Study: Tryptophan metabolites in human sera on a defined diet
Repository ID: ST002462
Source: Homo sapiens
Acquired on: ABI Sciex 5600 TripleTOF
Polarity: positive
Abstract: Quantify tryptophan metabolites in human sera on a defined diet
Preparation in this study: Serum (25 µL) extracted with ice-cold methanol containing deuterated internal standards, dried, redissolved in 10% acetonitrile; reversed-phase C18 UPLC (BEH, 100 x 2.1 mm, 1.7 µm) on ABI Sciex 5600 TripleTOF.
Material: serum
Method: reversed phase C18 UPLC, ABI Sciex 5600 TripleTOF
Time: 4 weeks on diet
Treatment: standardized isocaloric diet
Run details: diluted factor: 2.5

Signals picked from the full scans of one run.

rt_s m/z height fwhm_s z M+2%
375 286.232 3.7e3 14 1 -
382 175.051 6.5e2 16 - -
384 153.037 6.9e2 12 - -
387 197.137 4.2e3 11 - -
387 285.163 7.7e2 16 - -
387 179.124 6.8e2 16 - -
387 151.125 6.6e2 9 - -
393 241.130 7.2e3 11 1 -
393 201.133 3.1e3 9 - -
403 239.117 4.1e3 9 - -
405 299.179 1.9e3 9 - -
405 259.181 1.3e3 9 - -
405 153.038 1.1e3 11 - -
405 175.051 9.5e2 9 - -
412 184.151 8.2e2 14 - -
419 273.196 8.5e2 18 - -
421 310.235 8.0e2 11 - -
426 391.274 6.9e2 12 - -
437 185.133 1.3e3 9 1 -
437 301.150 7.3e2 11 - -
442 271.183 2.4e3 12 - -
442 311.181 2.0e3 16 - -
444 195.119 1.3e3 14 - -
446 215.149 2.6e4 11 1 2
446 171.118 1.5e4 9 1 -
446 211.115 1.3e4 7 - -
446 125.107 1.2e4 7 - -
446 283.080 5.5e3 9 1 -
446 97.108 3.4e3 7 - -
446 169.102 2.3e3 14 - -
446 107.094 1.3e3 9 - -
446 153.105 1.3e3 7 - -
446 143.119 1.1e3 9 - -
446 135.092 9.5e2 7 - -
446 151.089 7.2e2 9 - -
446 123.091 6.8e2 14 - -
449 299.178 1.1e3 9 - -
449 259.181 1.1e3 9 - -
451 255.147 2.5e4 14 - -
451 129.065 3.0e3 7 - -
451 327.113 1.9e3 9 - -
451 197.137 1.4e3 11 - -
451 101.067 1.2e3 9 - -
451 111.052 1.1e3 9 - -
451 234.165 7.4e2 9 - -
451 277.132 6.8e2 18 - -
455 310.236 7.8e2 14 - -
455 435.306 6.8e2 18 1 -
458 301.150 1.6e3 9 - -
458 186.167 1.6e3 11 - -
458 208.151 1.2e3 12 - -
458 300.177 9.2e2 25 - -
458 169.138 8.7e2 9 - -
460 273.198 5.4e4 7 - -
460 313.195 4.6e4 7 - -
460 255.185 2.8e4 7 - -
460 169.102 3.0e3 7 - -
460 123.091 1.3e3 9 - -
460 211.154 9.2e2 9 - -
460 95.093 7.2e2 9 - -
460 151.089 7.0e2 12 - -
462 195.118 1.4e3 9 - -
467 361.260 7.9e2 18 - -
467 479.338 7.7e2 14 - -
469 299.179 3.3e3 14 - -
469 259.182 2.3e3 14 - -
474 139.124 1.5e3 9 - -
474 311.181 7.1e2 11 - -
478 333.180 3.3e3 18 - -
485 405.292 9.3e2 11 1 -
495 158.976 2.0e3 18 - -
495 267.149 1.3e3 14 - -
495 112.965 1.2e3 46 - -
495 117.945 9.6e2 16 - -
495 227.151 9.4e2 14 - -
495 237.135 9.2e2 11 - -
495 89.946 9.0e2 16 - -
495 152.121 9.0e2 11 - -
495 186.076 8.8e2 30 - -
495 355.155 7.3e2 16 - -
495 217.127 6.9e2 16 - -
495 151.088 6.5e2 9 - -
497 327.214 1.3e3 9 - -
497 269.204 1.3e3 14 - -
497 449.325 6.6e2 14 1 -
501 139.124 1.9e3 7 - -
501 197.134 7.1e2 9 - -
506 333.183 2.6e3 7 - -
515 327.215 2.2e3 7 - -
515 273.199 8.4e2 21 1 -
518 190.106 4.8e3 16 - -
518 233.010 1.7e3 7 - -
518 268.024 9.1e2 7 - -
520 229.166 1.6e5 7 - -
520 269.164 1.2e5 7 1 -
520 230.170 4.7e4 7 1 -
520 247.180 1.6e4 7 1 2
520 171.118 1.4e4 9 1 -
520 300.099 6.4e3 7 1 -
520 125.106 6.2e3 9 - -
